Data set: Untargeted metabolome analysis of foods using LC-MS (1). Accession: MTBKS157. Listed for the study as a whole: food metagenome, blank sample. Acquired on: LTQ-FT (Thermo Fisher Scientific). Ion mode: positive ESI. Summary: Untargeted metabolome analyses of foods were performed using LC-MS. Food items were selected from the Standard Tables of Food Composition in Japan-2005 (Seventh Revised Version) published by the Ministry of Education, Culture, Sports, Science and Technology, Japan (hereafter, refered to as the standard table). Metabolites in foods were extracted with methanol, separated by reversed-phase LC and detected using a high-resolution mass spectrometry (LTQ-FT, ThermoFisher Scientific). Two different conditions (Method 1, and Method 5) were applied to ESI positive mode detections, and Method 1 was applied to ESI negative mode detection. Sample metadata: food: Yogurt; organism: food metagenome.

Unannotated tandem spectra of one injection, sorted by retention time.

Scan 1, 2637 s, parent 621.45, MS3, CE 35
534.540 4
549.522 7
550.552 8
576.387 4
593.487 100
603.429 3
604.392 10

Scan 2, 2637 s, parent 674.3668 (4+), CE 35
296.143 4
613.319 9
789.120 5
794.671 100
826.984 8
1957.384 3
1985.786 6

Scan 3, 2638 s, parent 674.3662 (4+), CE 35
296.241 3
314.195 4
613.421 8
665.941 3
734.132 3
789.014 5
794.756 100
826.992 12
1985.709 3

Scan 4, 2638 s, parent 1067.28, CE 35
705.473 17
755.827 66
821.669 28
885.840 11
936.637 43
970.202 73
971.354 100
979.830 38
985.133 70
986.103 50
988.035 98
988.777 11
1019.081 34
1021.767 12

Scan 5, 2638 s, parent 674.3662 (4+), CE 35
296.139 4
314.220 4
613.289 8
661.244 4
788.922 6
794.564 100
817.209 5
826.909 7
952.599 4
1971.757 3
1995.821 5

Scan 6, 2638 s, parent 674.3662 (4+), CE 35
296.165 3
613.514 5
666.043 5
789.104 4
794.868 100
827.170 7

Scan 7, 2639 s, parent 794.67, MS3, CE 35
347.253 11
365.303 16
478.341 21
681.973 8
709.658 22
718.966 100
724.591 87
757.026 39
760.302 9
773.803 9
777.381 18
779.435 26
783.037 27
785.227 11

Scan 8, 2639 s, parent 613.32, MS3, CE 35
251.276 39
279.603 20
296.339 61
508.930 12
550.411 24
574.464 19
580.159 100
583.013 29
594.106 34
597.622 12

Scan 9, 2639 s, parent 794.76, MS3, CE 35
365.265 11
478.299 29
573.443 6
648.905 14
709.871 19
719.056 100
724.640 57
757.092 25
759.921 11
773.862 6
777.507 9
779.462 19
782.914 10
785.286 9

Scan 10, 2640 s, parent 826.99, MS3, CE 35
433.639 16
462.241 11
565.949 11
682.218 15
688.593 13
713.079 12
718.695 33
751.166 63
757.230 61
788.949 36
793.351 16
794.690 100
796.201 11
812.314 70

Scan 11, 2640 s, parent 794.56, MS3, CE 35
347.372 15
365.337 21
478.328 22
648.782 18
709.447 14
718.962 100
724.590 89
750.826 10
756.898 36
759.875 11
777.342 18
779.515 20
782.856 26
785.150 10

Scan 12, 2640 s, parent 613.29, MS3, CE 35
223.298 15
251.161 9
266.567 21
283.779 23
296.078 100
557.485 16
591.399 17

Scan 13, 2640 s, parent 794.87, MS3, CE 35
347.384 10
365.303 13
478.208 23
681.963 12
686.798 8
687.878 10
709.803 24
719.088 100
724.788 93
757.061 40
779.412 15
780.047 16
783.267 17
785.372 40

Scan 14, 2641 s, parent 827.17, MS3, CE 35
252.992 5
478.352 10
724.995 18
745.705 11
751.516 21
757.348 17
771.646 5
780.137 8
782.768 9
788.722 34
794.772 100
795.890 17
812.566 51
815.536 7

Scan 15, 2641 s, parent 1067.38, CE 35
395.372 18
813.632 42
871.624 60
900.998 41
936.929 20
971.155 43
974.064 13
1001.242 95
1002.877 83
1021.867 100
1033.414 28

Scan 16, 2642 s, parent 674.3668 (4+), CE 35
296.221 3
613.310 6
789.085 5
794.655 100
826.978 9

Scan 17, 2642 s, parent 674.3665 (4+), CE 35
296.263 4
314.218 3
613.441 7
665.952 3
789.077 5
794.764 100
827.073 8
952.773 3

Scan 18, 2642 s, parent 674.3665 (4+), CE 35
296.260 4
314.300 4
525.200 6
542.259 5
613.196 8
655.453 6
656.497 5
661.273 3
788.841 5
794.557 100
817.394 4
826.927 9
1971.470 5
1989.967 7

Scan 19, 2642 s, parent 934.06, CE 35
640.468 21
641.432 9
742.753 23
743.549 8
840.287 16
850.329 10
856.495 11
857.150 6
874.086 8
880.015 7
883.714 100
889.046 15
889.695 55
890.711 6

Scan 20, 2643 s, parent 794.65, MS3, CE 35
347.377 9
478.369 21
681.858 13
687.441 9
709.682 22
718.954 100
724.549 63
751.259 9
756.894 36
777.274 11
779.537 15
782.943 20
783.550 8
785.209 16

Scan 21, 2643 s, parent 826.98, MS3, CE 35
486.367 19
503.531 14
605.142 20
703.568 29
713.203 21
719.151 25
750.772 73
751.435 73
757.295 30
775.198 27
789.398 53
792.585 29
794.668 69
812.421 100

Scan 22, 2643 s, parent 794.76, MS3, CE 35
347.318 11
365.320 10
478.376 17
648.917 14
709.626 20
712.920 8
718.898 100
724.633 76
751.412 11
757.046 32
777.161 12
780.016 32
783.005 29
785.166 14

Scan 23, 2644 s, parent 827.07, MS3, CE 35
577.980 20
700.504 44
713.075 39
719.803 24
738.955 41
751.127 40
757.322 19
782.858 39
783.806 41
788.500 90
789.302 92
790.064 25
794.485 100
812.554 46

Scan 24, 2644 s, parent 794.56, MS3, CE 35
347.312 14
365.389 18
478.428 29
648.883 26
709.454 24
718.705 95
719.361 18
724.531 100
747.206 18
756.842 70
777.240 22
779.494 31
782.844 27
785.242 44

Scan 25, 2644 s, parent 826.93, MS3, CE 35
478.329 6
547.178 6
614.573 10
670.625 16
676.127 14
687.805 12
715.237 13
719.575 12
724.477 41
776.797 24
781.695 5
788.714 65
789.429 17
794.628 100

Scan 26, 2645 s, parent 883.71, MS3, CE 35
776.538 8
781.578 11
784.468 10
790.617 24
801.821 13
813.338 20
814.111 8
825.198 11
834.470 100
839.900 9
845.915 13
868.414 13
871.076 8
873.851 13

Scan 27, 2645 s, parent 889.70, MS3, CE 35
673.912 15
711.389 15
783.483 13
790.713 47
797.254 13
819.382 80
831.351 13
835.080 17
840.384 100
841.218 17
845.923 17
851.478 16
852.335 17
874.164 21

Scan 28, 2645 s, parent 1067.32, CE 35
641.347 27
707.626 29
718.852 46
732.203 74
861.836 22
881.607 90
921.964 29
988.113 51
990.850 31
1010.789 34
1014.984 31
1045.768 72
1048.804 100
1050.128 69

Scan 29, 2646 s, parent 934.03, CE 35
640.483 38
641.482 14
742.715 40
743.701 14
827.408 13
834.268 12
850.330 14
851.165 13
856.590 19
880.154 14
883.349 100
884.028 72
889.512 92
890.413 18

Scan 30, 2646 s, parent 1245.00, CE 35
871.897 9
931.306 5
970.118 10
979.317 8
988.217 53
989.262 7
1002.943 10
1032.702 10
1098.603 20
1114.911 100
1115.817 9
1191.944 8
1213.406 42
1214.275 7
